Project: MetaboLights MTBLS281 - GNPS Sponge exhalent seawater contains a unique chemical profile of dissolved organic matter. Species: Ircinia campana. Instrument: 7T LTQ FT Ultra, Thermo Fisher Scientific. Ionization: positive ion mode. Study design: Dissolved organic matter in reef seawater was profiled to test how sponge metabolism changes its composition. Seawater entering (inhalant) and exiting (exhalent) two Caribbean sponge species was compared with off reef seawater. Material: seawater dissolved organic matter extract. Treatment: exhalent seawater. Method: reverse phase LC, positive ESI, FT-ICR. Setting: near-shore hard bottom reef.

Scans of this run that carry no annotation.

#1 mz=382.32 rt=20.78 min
Ion m/z	RA
129.963	6
175.134	14
236.001	17
254.129	7
319.186	13
322.166	5
336.191	17
336.944	16
338.199	5
339.081	8
346.145	17
354.022	6
364.135	100
365.221	23

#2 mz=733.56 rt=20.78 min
Ion m/z	RA
501.092	11
605.515	14
606.080	15
608.075	19
611.017	25
653.123	16
671.712	43
679.021	14
697.177	18
702.549	17
711.440	12
714.770	30
715.427	100
716.229	39

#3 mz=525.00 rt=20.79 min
Ion m/z	RA
339.261	6
397.231	7
461.012	12
462.053	7
475.527	6
478.896	9
481.047	21
488.265	17
488.885	8
489.401	12
497.239	10
506.266	49
507.067	100
510.003	21

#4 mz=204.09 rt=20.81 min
Ion m/z	RA
125.960	68
133.951	8
138.015	10
143.976	7
148.005	5
161.003	7
162.080	4
163.142	4
167.959	52
176.047	10
186.026	100
189.039	11

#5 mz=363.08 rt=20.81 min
Ion m/z	RA
175.006	7
217.142	17
218.081	22
235.222	35
236.147	9
303.156	6
305.145	6
316.304	8
317.165	16
319.222	5
327.055	11
344.158	28
345.026	100
346.164	6

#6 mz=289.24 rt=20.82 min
Ion m/z	RA
161.955	16
191.158	11
215.117	5
233.140	4
243.116	14
253.091	14
261.104	11
271.101	100
272.069	7

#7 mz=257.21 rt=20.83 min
Ion m/z	RA
135.044	6
151.145	11
183.116	7
196.945	8
201.116	6
203.020	14
205.180	14
207.131	6
215.115	7
221.071	68
229.063	8
238.182	8
239.138	100
240.106	11

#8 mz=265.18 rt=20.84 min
Ion m/z	RA
134.927	44
163.213	6
177.109	6
189.157	5
191.042	65
194.997	5
205.139	10
209.143	100
219.213	22
221.226	5
229.106	9
237.203	8
247.065	100
247.971	12

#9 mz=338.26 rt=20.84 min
Ion m/z	RA
211.087	7
250.054	7
278.166	6
279.252	8
280.175	12
292.146	10
294.117	19
296.155	8
297.098	8
302.253	23
303.200	10
315.000	8
320.036	100
321.027	24

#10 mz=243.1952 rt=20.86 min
Ion m/z	RA
189.076	8
207.063	42
225.040	100

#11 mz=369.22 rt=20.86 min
Ion m/z	RA
240.955	5
253.266	5
287.149	7
295.107	5
307.055	5
322.194	7
323.162	12
324.189	11
326.318	7
333.135	65
341.269	5
350.305	12
351.160	100
352.125	14

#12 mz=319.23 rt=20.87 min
Ion m/z	RA
245.264	6
254.927	4
259.168	6
261.130	9
273.110	22
275.078	5
277.050	4
283.086	8
287.106	4
301.153	100
302.059	4
